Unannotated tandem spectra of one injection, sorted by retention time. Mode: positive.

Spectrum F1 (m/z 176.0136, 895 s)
78.9978 = 13 | 97.0082 = 100 | 106.9923 = 5 | 120.0237 = 2
125.0029 = 51 | 148.0190 = 2 | 149.0234 = 5

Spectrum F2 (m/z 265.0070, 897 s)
55.0548 = 2 | 78.9978 = 14 | 79.0544 = 2 | 81.0703 = 3
97.0081 = 100 | 111.0237 = 31 | 120.0241 = 3 | 125.0029 = 18
134.0396 = 6 | 139.0185 = 9 | 148.0193 = 11 | 162.0343 = 18
227.0211 = 3

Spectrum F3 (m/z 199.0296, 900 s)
55.9353 = 5 | 60.9872 = 3 | 69.0706 = 5 | 72.9379 = 3
78.9977 = 14 | 97.0082 = 100 | 106.9924 = 5 | 120.0238 = 3
125.0028 = 49 | 148.0186 = 3

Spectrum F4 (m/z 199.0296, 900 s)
55.0551 = 2 | 55.9352 = 13 | 60.9872 = 3 | 69.0707 = 8
71.9301 = 3 | 72.9379 = 8 | 78.9977 = 12 | 90.9483 = 4
97.0082 = 100 | 106.9924 = 5 | 120.0242 = 4 | 125.0028 = 51
125.9614 = 2 | 126.0066 = 2 | 146.9616 = 5 | 148.0188 = 2
176.0135 = 2

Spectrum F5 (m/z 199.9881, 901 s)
55.0552 = 3 | 55.9353 = 11 | 69.0706 = 9 | 72.9379 = 6
78.9977 = 12 | 90.9482 = 3 | 97.0082 = 100 | 106.9924 = 5
120.0240 = 4 | 125.0029 = 57 | 125.9610 = 2 | 146.9615 = 5
148.0187 = 3 | 153.9564 = 2 | 176.0137 = 3

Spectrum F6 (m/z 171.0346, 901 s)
55.0546 = 3 | 60.9873 = 6 | 65.0388 = 2 | 71.9301 = 6
72.0452 = 4 | 72.9379 = 4 | 78.9978 = 12 | 92.0496 = 2
93.0580 = 9 | 97.0082 = 100 | 120.0240 = 12 | 125.9614 = 5
148.0187 = 9 | 148.9769 = 3

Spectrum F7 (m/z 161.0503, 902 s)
60.9869 = 5 | 78.9978 = 11 | 97.0082 = 54 | 120.0239 = 2
138.0344 = 100 | 139.0294 = 6 | 161.0504 = 7

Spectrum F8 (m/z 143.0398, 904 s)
56.9656 = 11 | 60.9873 = 6 | 70.0659 = 3 | 78.9977 = 17
88.0238 = 4 | 97.0082 = 100 | 98.0606 = 5 | 120.0240 = 31

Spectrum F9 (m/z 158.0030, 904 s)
55.0547 = 3 | 56.9657 = 14 | 60.9871 = 4 | 78.9978 = 16
97.0082 = 100 | 120.0238 = 3 | 125.0029 = 24

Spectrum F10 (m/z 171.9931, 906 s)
55.0547 = 5 | 60.9868 = 5 | 68.9523 = 3 | 69.0704 = 3
71.9300 = 13 | 72.0452 = 6 | 72.9379 = 7 | 78.9977 = 12
89.9408 = 3 | 97.0082 = 100 | 107.9507 = 4 | 120.0240 = 20
125.0027 = 2 | 125.9613 = 11 | 148.0185 = 14 | 148.9770 = 10

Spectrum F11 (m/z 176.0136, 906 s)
60.9871 = 3 | 65.0390 = 3 | 78.9978 = 12 | 97.0082 = 100
106.9919 = 2 | 125.0029 = 30 | 149.0234 = 3

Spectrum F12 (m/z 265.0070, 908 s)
67.0547 = 3 | 78.9980 = 12 | 79.0014 = 2 | 79.0546 = 3
97.0082 = 100 | 111.0238 = 34 | 120.0238 = 8 | 125.0029 = 16
130.0084 = 2 | 134.0393 = 8 | 139.0186 = 10 | 146.9609 = 2
148.0188 = 13 | 162.0344 = 17 | 225.0433 = 2 | 227.0219 = 2

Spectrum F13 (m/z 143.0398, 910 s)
56.9656 = 8 | 60.9873 = 6 | 62.9298 = 2 | 70.0659 = 2
78.9978 = 15 | 88.0238 = 3 | 97.0082 = 100 | 98.0606 = 4
120.0240 = 23

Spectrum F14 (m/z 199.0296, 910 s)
55.9353 = 5 | 60.9872 = 3 | 69.0708 = 5 | 72.9379 = 4
78.9977 = 15 | 97.0082 = 100 | 106.9923 = 5 | 120.0240 = 4
125.0028 = 52 | 148.0185 = 2 | 176.0138 = 2

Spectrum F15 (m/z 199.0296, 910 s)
55.0547 = 2 | 55.9353 = 11 | 60.9873 = 3 | 69.0706 = 5
71.9300 = 3 | 72.9379 = 8 | 78.9977 = 13 | 90.9483 = 4
97.0082 = 100 | 106.9924 = 3 | 120.0239 = 3 | 125.0029 = 37
146.9617 = 3

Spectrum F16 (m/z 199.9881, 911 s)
55.0551 = 2 | 55.9352 = 11 | 60.9873 = 2 | 69.0706 = 6
72.9379 = 7 | 78.9977 = 13 | 90.9483 = 3 | 97.0082 = 100
106.9924 = 4 | 120.0239 = 3 | 125.0028 = 47 | 146.9614 = 4
148.0184 = 3 | 176.0134 = 3

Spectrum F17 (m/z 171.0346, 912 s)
55.0547 = 4 | 60.9872 = 5 | 68.9524 = 3 | 71.9300 = 6
72.0451 = 5 | 72.9380 = 3 | 78.9977 = 13 | 92.0496 = 3
93.0579 = 14 | 97.0081 = 100 | 120.0239 = 16 | 125.9614 = 5
148.0187 = 9 | 148.9770 = 4

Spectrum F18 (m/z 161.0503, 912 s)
60.9870 = 5 | 78.9977 = 13 | 97.0081 = 57 | 120.0237 = 2
138.0343 = 100 | 139.0293 = 4 | 161.0503 = 6

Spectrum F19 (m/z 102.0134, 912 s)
55.0551 = 27 | 55.0572 = 5 | 56.0500 = 5 | 56.9654 = 4
57.0345 = 3 | 57.0705 = 4 | 58.0660 = 100 | 59.0776 = 3
60.0452 = 62 | 61.0288 = 5 | 61.0404 = 26 | 72.0816 = 28
74.0606 = 8 | 74.0972 = 86

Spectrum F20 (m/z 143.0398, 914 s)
56.9656 = 30 | 60.9873 = 7 | 70.0659 = 2 | 78.9977 = 18
79.0185 = 3 | 88.0238 = 6 | 97.0082 = 100 | 98.0606 = 5
120.0240 = 24

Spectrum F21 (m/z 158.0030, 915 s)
55.0549 = 2 | 56.9652 = 10 | 60.9871 = 3 | 78.9978 = 15
97.0082 = 100 | 125.0028 = 20

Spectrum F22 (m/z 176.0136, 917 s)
65.0391 = 3 | 78.9976 = 14 | 97.0082 = 100 | 106.9921 = 3
120.0243 = 4 | 125.0029 = 54 | 148.0187 = 3 | 149.0237 = 4
176.0131 = 2

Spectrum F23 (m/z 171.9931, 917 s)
55.0547 = 4 | 60.9873 = 6 | 71.9301 = 12 | 72.0451 = 6
72.9374 = 5 | 78.9978 = 13 | 97.0082 = 100 | 107.9508 = 3
120.0240 = 15 | 125.9613 = 8 | 148.0189 = 10 | 148.9772 = 7

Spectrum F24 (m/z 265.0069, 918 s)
55.9349 = 3 | 60.9871 = 2 | 78.9978 = 11 | 81.0703 = 2
97.0082 = 100 | 111.0238 = 40 | 120.0238 = 5 | 125.0030 = 17
134.0393 = 7 | 139.0182 = 11 | 148.0188 = 13 | 162.0344 = 20

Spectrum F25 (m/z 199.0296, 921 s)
55.9353 = 6 | 60.9873 = 3 | 69.0706 = 5 | 72.9379 = 3
78.9977 = 15 | 97.0082 = 100 | 106.9924 = 4 | 120.0240 = 3
125.0028 = 48 | 148.0187 = 2 | 176.0133 = 2

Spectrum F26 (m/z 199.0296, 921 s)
55.0551 = 3 | 55.9352 = 12 | 60.9872 = 3 | 69.0706 = 8
71.9299 = 2 | 72.9379 = 10 | 78.9977 = 12 | 90.9483 = 3
97.0082 = 100 | 106.9923 = 5 | 120.0241 = 4 | 125.0028 = 52
146.9614 = 5 | 148.0189 = 2 | 153.9562 = 3 | 176.0135 = 2

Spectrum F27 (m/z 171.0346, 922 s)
55.0551 = 4 | 60.9873 = 5 | 68.9525 = 2 | 71.9300 = 6
72.0452 = 5 | 78.9978 = 11 | 92.0496 = 3 | 93.0579 = 11
97.0082 = 100 | 120.0240 = 14 | 125.0030 = 2 | 125.9614 = 4
148.0188 = 10 | 148.9773 = 3

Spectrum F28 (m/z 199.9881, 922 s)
55.0552 = 2 | 55.9353 = 10 | 60.9873 = 3 | 69.0707 = 6
71.9301 = 3 | 72.9379 = 9 | 78.9978 = 14 | 90.9483 = 3
97.0082 = 100 | 106.9925 = 5 | 120.0240 = 3 | 125.0029 = 47
146.9617 = 3 | 148.0187 = 2

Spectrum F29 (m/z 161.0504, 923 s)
60.9873 = 9 | 72.0811 = 3 | 78.9977 = 14 | 91.0548 = 4
97.0082 = 59 | 120.0238 = 2 | 138.0344 = 100 | 139.0295 = 3
161.0503 = 6

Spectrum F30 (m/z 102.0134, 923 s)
55.0550 = 26 | 56.0585 = 2 | 56.9654 = 11 | 58.0660 = 82
59.0498 = 2 | 59.0610 = 4 | 60.0453 = 66 | 60.0816 = 3
61.0290 = 4 | 61.0404 = 29 | 72.0816 = 23 | 73.9632 = 2
74.0608 = 26 | 74.0971 = 100 | 81.0639 = 3 | 83.0858 = 3
85.0288 = 4

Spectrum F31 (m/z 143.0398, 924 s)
56.9656 = 11 | 60.9873 = 5 | 62.9300 = 2 | 70.0659 = 3
78.9978 = 15 | 88.0238 = 3 | 97.0082 = 100 | 98.0607 = 5
120.0240 = 25

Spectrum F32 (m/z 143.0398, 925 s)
56.9656 = 12 | 60.9873 = 7 | 70.0659 = 2 | 78.9977 = 18
88.0238 = 4 | 97.0082 = 100 | 98.0606 = 5 | 120.0240 = 31

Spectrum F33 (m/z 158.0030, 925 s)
56.9656 = 11 | 58.0656 = 3 | 60.9869 = 2 | 69.0701 = 2
78.9976 = 11 | 97.0081 = 100 | 102.0915 = 2 | 120.0237 = 3
125.0029 = 25

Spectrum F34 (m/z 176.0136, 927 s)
78.9977 = 11 | 97.0082 = 100 | 120.0237 = 5 | 125.0028 = 34
138.0339 = 2 | 149.0235 = 2

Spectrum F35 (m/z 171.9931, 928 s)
55.0547 = 3 | 60.9873 = 5 | 71.9301 = 11 | 72.0452 = 6
72.9378 = 5 | 78.9978 = 12 | 89.9401 = 3 | 97.0082 = 100
107.9506 = 3 | 120.0240 = 14 | 125.9612 = 8 | 148.0188 = 9
148.9772 = 9

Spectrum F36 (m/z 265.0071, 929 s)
55.9349 = 2 | 78.9978 = 12 | 79.0546 = 2 | 91.0545 = 2
97.0082 = 100 | 111.0237 = 34 | 120.0239 = 7 | 125.0029 = 19
130.0079 = 3 | 134.0396 = 5 | 139.0185 = 9 | 148.0188 = 13
162.0345 = 24

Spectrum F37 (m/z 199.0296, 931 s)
55.9352 = 4 | 60.9873 = 2 | 69.0706 = 5 | 72.9379 = 3
78.9977 = 13 | 97.0082 = 100 | 106.9924 = 5 | 120.0241 = 3
125.0028 = 55 | 146.9614 = 2 | 148.0187 = 3 | 176.0136 = 3

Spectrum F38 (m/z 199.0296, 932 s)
55.0550 = 2 | 55.9352 = 12 | 60.9872 = 4 | 69.0707 = 7
71.9300 = 3 | 72.9379 = 9 | 78.9977 = 13 | 90.9483 = 4
97.0082 = 100 | 106.9924 = 4 | 120.0242 = 4 | 125.0028 = 45
146.9616 = 3 | 148.0184 = 2

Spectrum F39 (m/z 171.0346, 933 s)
55.0547 = 3 | 60.9872 = 4 | 68.9529 = 4 | 71.9300 = 5
72.0453 = 5 | 72.9374 = 2 | 78.9977 = 12 | 92.0497 = 3
93.0579 = 10 | 97.0082 = 100 | 120.0240 = 15 | 125.9613 = 6
148.0184 = 11 | 148.9771 = 5

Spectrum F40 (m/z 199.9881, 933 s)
55.0552 = 2 | 55.9352 = 12 | 60.9873 = 2 | 69.0707 = 8
72.9378 = 6 | 78.9977 = 13 | 90.9483 = 2 | 97.0081 = 100
106.9924 = 5 | 120.0241 = 3 | 125.0028 = 59 | 125.9611 = 3
146.9614 = 3 | 148.0188 = 2 | 153.9561 = 3 | 176.0137 = 4

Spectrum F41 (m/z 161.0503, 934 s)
60.9869 = 6 | 72.0813 = 2 | 78.9976 = 12 | 91.0546 = 2
97.0082 = 64 | 120.0243 = 5 | 138.0344 = 100 | 139.0297 = 2
161.0506 = 8

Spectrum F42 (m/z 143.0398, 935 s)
56.9656 = 8 | 60.9873 = 6 | 78.9977 = 16 | 88.0237 = 3
97.0082 = 100 | 98.0606 = 5 | 120.0240 = 32

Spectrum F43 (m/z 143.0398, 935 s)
56.9656 = 22 | 60.9873 = 7 | 62.9299 = 3 | 70.0659 = 3
78.9977 = 16 | 79.0186 = 17 | 88.0238 = 33 | 97.0082 = 100
97.0289 = 4 | 98.0607 = 6 | 120.0240 = 26

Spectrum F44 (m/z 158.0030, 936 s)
55.0548 = 3 | 56.9652 = 8 | 60.9869 = 5 | 67.0548 = 2
69.0704 = 2 | 78.9978 = 15 | 97.0082 = 100 | 125.0029 = 21

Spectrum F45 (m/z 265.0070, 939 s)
78.9977 = 15 | 97.0082 = 100 | 105.0702 = 3 | 111.0238 = 27
120.0242 = 3 | 125.0027 = 13 | 134.0393 = 7 | 139.0188 = 10
148.0187 = 12 | 162.0345 = 21

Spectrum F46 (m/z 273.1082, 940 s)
56.9656 = 99 | 70.9812 = 41 | 71.9522 = 4 | 84.9601 = 3
88.9915 = 30 | 97.1326 = 3 | 107.0019 = 13 | 120.9269 = 11
138.9377 = 16 | 152.9654 = 11 | 156.9479 = 22 | 168.9478 = 3
170.9760 = 15 | 174.9582 = 31 | 186.9587 = 23 | 188.9866 = 4
204.9691 = 100 | 208.9555 = 16 | 214.0346 = 7 | 222.9799 = 16
225.9925 = 3 | 226.9660 = 16 | 227.9859 = 6

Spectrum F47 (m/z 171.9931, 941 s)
55.0547 = 4 | 60.9873 = 5 | 67.0547 = 2 | 71.9300 = 12
72.0453 = 7 | 72.9379 = 6 | 78.9978 = 17 | 89.9401 = 4
97.0082 = 100 | 107.9505 = 4 | 120.0240 = 16 | 125.9611 = 9
148.0188 = 14 | 148.9773 = 8

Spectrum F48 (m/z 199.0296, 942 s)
55.9352 = 4 | 60.9873 = 4 | 69.0707 = 5 | 72.9378 = 4
78.9977 = 19 | 97.0081 = 100 | 106.9923 = 4 | 120.0238 = 4
125.0028 = 34

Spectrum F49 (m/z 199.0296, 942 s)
55.0547 = 3 | 55.9353 = 12 | 69.0706 = 8 | 71.9296 = 2
72.9379 = 7 | 78.9977 = 9 | 90.9483 = 3 | 97.0082 = 100
106.9925 = 6 | 120.0243 = 4 | 125.0028 = 62 | 125.9617 = 3
128.9510 = 2 | 146.9615 = 6 | 148.0185 = 3 | 153.9567 = 3

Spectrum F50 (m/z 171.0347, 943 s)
55.0550 = 3 | 60.9873 = 5 | 68.9528 = 5 | 69.0701 = 2
71.9300 = 6 | 72.0451 = 4 | 72.9379 = 3 | 78.9977 = 11
92.0497 = 2 | 93.0579 = 11 | 97.0081 = 100 | 120.0239 = 13
125.9613 = 5 | 148.0187 = 8 | 148.9772 = 3

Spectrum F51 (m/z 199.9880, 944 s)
55.0546 = 2 | 55.9352 = 9 | 60.9871 = 3 | 69.0706 = 6
71.9295 = 2 | 72.9379 = 6 | 78.9977 = 16 | 90.9484 = 3
97.0081 = 100 | 106.9923 = 5 | 120.0242 = 3 | 125.0028 = 45
146.9615 = 3 | 148.0188 = 2 | 176.0132 = 3

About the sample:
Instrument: Thermo-Fisher Q-Orbitrap MS/MS
Preparation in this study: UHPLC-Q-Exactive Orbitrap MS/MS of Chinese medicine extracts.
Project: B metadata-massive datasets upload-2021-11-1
